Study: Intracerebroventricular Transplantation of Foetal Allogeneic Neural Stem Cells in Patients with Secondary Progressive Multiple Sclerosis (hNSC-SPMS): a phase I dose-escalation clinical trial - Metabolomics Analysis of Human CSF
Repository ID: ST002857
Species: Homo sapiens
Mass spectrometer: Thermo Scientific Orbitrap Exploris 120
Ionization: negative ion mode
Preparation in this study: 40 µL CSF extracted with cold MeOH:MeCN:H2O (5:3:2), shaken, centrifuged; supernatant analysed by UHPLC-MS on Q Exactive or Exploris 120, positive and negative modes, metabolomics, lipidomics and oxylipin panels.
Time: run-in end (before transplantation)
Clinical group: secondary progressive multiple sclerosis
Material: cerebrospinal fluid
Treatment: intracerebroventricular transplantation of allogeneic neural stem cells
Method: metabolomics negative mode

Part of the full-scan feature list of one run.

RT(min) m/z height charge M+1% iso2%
3.64 256.2364 1.4e5 - - -
3.64 655.0673 8.8e4 - - -
3.64 508.1226 8.3e4 - - -
3.64 863.0741 1.5e5 1 41 -
3.64 367.2435 1.4e5 - - -
3.64 112.9551 1.2e5 - - -
3.64 575.1056 1.1e5 - - -
3.64 237.0986 8.0e4 - - -
3.65 114.9362 4.5e5 - - -
3.65 94.9808 1.5e5 - - -
3.65 447.0822 9.6e4 - - -
3.65 803.1053 2.7e5 - - -
3.65 805.1040 2.0e5 1 77 -
3.65 474.3878 1.4e5 - - -
3.65 896.1550 1.1e5 - - -
3.65 221.0668 1.0e5 - - -
3.65 444.2448 7.8e4 - - -
3.65 678.5525 7.4e4 - - -
3.65 115.0401 6.5e4 - - -
3.66 824.1454 5.9e5 - - -
3.66 857.0929 4.6e5 1 60 55
3.66 821.1164 4.2e5 1 70 59
3.66 732.1182 3.1e5 - - -
3.66 731.1209 3.0e5 - - -
3.66 731.0669 3.0e5 1 52 -
3.66 167.0448 2.9e5 - - -
3.66 595.1192 1.8e5 - - -
3.66 951.2336 1.6e5 1 71 98
3.66 71.0138 1.4e5 - - -
3.66 147.9589 1.4e5 - - -
3.66 519.1037 1.3e5 - - -
3.66 953.1222 1.2e5 - - -
3.66 579.0699 1.2e5 - - -
3.66 66.0098 1.1e5 - - -
3.66 734.1152 1.1e5 - - -
3.66 241.2172 7.4e4 - - -
3.66 879.0852 7.6e5 1 82 72
3.66 150.0091 5.6e5 - - -
3.66 860.0912 2.2e5 - - -
3.66 581.1040 1.4e5 - - -
3.66 159.9424 1.2e5 - - -
3.66 221.8005 9.7e4 - - -
3.67 112.9880 6.8e5 - - -
3.67 825.1456 5.9e5 1 80 43
3.67 761.1496 4.0e5 1 60 55
3.67 753.1027 2.7e5 - - -
3.67 160.8683 1.9e5 - - -
3.67 581.0497 1.5e5 - - -
3.67 365.0881 1.1e5 - - -
3.67 535.4026 9.5e4 - - -
3.67 599.0602 2.4e5 - - -
3.67 392.3093 1.6e5 - - -
3.68 316.0741 8.4e5 - - -
3.68 135.8948 4.2e5 - - -
3.68 99.9257 4.0e5 - - -
3.68 92.0254 2.7e5 - - -
3.68 733.1177 2.4e5 - - -
3.68 225.0320 8.8e5 - - -
3.68 118.9328 7.7e5 - - -
3.68 92.0216 5.1e5 - - -
3.68 521.0829 4.5e5 1 46 -
3.68 167.0397 4.2e5 - - -
3.68 702.5971 2.3e5 - - -
3.68 211.0464 2.3e5 - - -
3.68 576.1616 2.2e5 - - -
3.68 781.0938 2.1e5 - - -
3.68 276.0538 2.0e5 - - -
3.68 129.0557 1.9e5 - - -
3.68 253.2171 1.5e5 - - -
3.68 201.9574 1.4e5 - - -
3.68 157.1234 1.4e5 - - -
3.68 374.0445 1.3e5 - - -
3.68 351.2029 1.3e5 - - -
3.68 508.1221 1.1e5 - - -
3.68 818.2130 1.3e6 1 75 -
3.68 226.0248 1.1e6 - - -
3.68 596.1746 5.1e5 1 50 -
3.68 807.1933 5.0e5 1 56 -
3.68 581.1583 4.4e5 1 50 -
3.68 169.0345 1.8e5 - - -
3.68 448.0639 1.6e5 - - -
3.68 226.0318 1.6e5 - - -
3.68 160.0378 1.5e5 - - -
3.69 136.8917 9.7e5 - - -
3.69 241.0392 6.9e5 - - -
3.69 580.1615 6.5e5 - - -
3.69 277.0513 6.0e5 - - -
3.69 800.1967 4.0e5 - - -
3.69 573.1265 2.7e5 1 49 -
3.69 137.8919 1.4e5 - - -
3.69 275.0543 1.3e6 - - -
3.69 299.0988 1.0e6 - - -
3.69 159.9393 8.7e5 - - -
3.69 572.1303 6.5e5 - - -
3.69 315.0578 5.3e5 - - -
3.69 321.0628 4.2e5 - - -
3.69 365.1641 4.0e5 - - -
3.69 221.0669 2.0e5 - - -
3.69 112.9550 1.8e5 - - -
3.69 537.1509 1.7e5 - - -
3.69 82.9541 1.6e5 - - -
3.69 445.2391 1.4e5 - - -
3.70 243.0533 9.4e5 - - -
3.70 467.2866 7.5e5 - - -
3.70 823.1848 6.8e5 1 47 -
3.70 74.9908 6.2e5 - - -
3.70 299.0265 5.7e5 - - -
3.70 226.0616 4.3e5 - - -
3.70 173.0251 2.5e5 - - -
3.70 371.0659 2.0e5 - - -
3.70 421.1482 1.8e5 - - -
3.70 407.2654 1.7e5 - - -
3.70 285.0653 1.5e5 - - -
3.70 298.0464 1.4e6 1 9 -
3.70 579.1611 1.3e6 - - -
3.70 373.0451 7.8e5 - - -
3.70 464.1126 7.3e5 - - -
3.70 125.9003 5.1e5 - - -
3.70 156.9446 4.8e5 - - -
3.70 93.0189 4.4e5 - - -
3.70 447.0639 4.4e5 - - -
3.70 820.2113 4.3e5 1 47 -
3.70 443.2422 3.5e5 - - -
3.70 299.0808 3.1e5 - - -
3.70 247.0439 3.1e5 - - -
3.70 227.0219 3.1e5 - - -
3.70 317.0723 3.1e5 - - -
3.70 74.9900 3.0e5 - - -
3.70 93.0013 2.8e5 - - -
3.70 677.5496 2.4e5 - - -
3.70 929.1327 2.3e5 - - -
3.70 93.0206 2.2e5 - - -
3.70 611.3836 2.1e5 - - -
3.70 389.0766 2.0e5 - - -
3.70 655.0685 1.9e5 - - -
3.70 465.1099 1.3e5 - - -
3.70 782.0952 1.2e5 - - -
3.71 748.1482 1.3e6 1 60 50
3.71 419.1514 4.1e5 - - -
3.71 248.0799 3.9e5 - - -
3.71 801.1973 3.0e5 1 77 -
3.71 931.1311 2.7e5 - - -
3.71 846.2034 2.4e5 - - -
3.71 167.8367 2.4e5 - - -
3.71 512.3618 2.0e5 - - -
3.71 375.0422 2.0e5 - - -
3.71 465.3073 1.6e5 - - -
3.71 612.3867 1.4e5 - - -
3.71 447.0815 1.4e5 - - -
3.72 655.1228 4.5e5 1 47 52
3.72 745.1178 3.6e5 1 75 45
3.72 523.0621 4.9e5 - - -
3.72 930.1334 2.8e5 - - -
3.72 468.2893 2.0e5 - - -
3.72 599.0606 1.9e5 - - -
3.72 753.1028 1.4e5 - - -
3.73 879.0854 1.1e6 1 55 44
3.73 824.1455 5.9e5 1 55 47
3.73 806.0848 3.6e5 - - -
3.73 762.1504 3.3e5 1 52 -
3.73 217.8540 2.5e5 - - -
3.73 509.0644 1.8e5 - - -
3.73 932.1305 1.5e5 - - -
3.73 257.8466 1.3e5 - - -
3.73 311.0993 1.3e5 - - -
3.73 372.2938 1.3e5 - - -
3.73 449.0433 1.2e5 - - -
3.73 761.1498 3.2e5 - - -
3.73 165.0194 2.8e5 - - -
3.73 166.9937 2.3e5 - - -
3.73 167.0451 1.7e5 - - -
3.73 581.0493 1.3e5 - - -
3.73 653.0888 1.2e5 - - -
3.73 376.2788 1.1e5 - - -
3.73 857.0929 4.2e5 1 59 54
3.73 573.1086 2.6e5 1 36 -
3.73 551.3622 1.2e5 - - -
3.73 847.2027 7.1e4 - - -
3.74 821.1163 6.3e5 1 83 56
3.74 894.1563 6.1e5 - - -
3.74 593.3731 5.2e5 - - -
3.74 803.1060 4.3e5 1 82 55
3.74 896.1544 2.9e5 1 50 -
3.74 731.0669 2.0e5 - - -
3.74 954.1222 1.4e5 - - -
3.74 173.0251 9.0e4 - - -
3.74 367.2435 8.5e4 - - -
3.74 87.0088 4.4e5 - - -
3.74 285.0831 2.9e5 - - -
3.74 953.1224 1.2e5 - - -
3.74 445.2392 9.8e4 - - -
3.74 118.9695 9.4e4 - - -
3.74 173.0456 9.3e4 - - -
3.74 161.1004 8.2e4 - - -
3.74 443.1416 8.1e4 - - -
3.74 525.2009 7.1e4 - - -
3.74 421.1484 6.8e4 - - -
3.75 507.1216 5.9e5 1 39 19
3.75 645.1304 5.5e5 1 55 64
3.75 473.3851 5.1e5 1 30 -
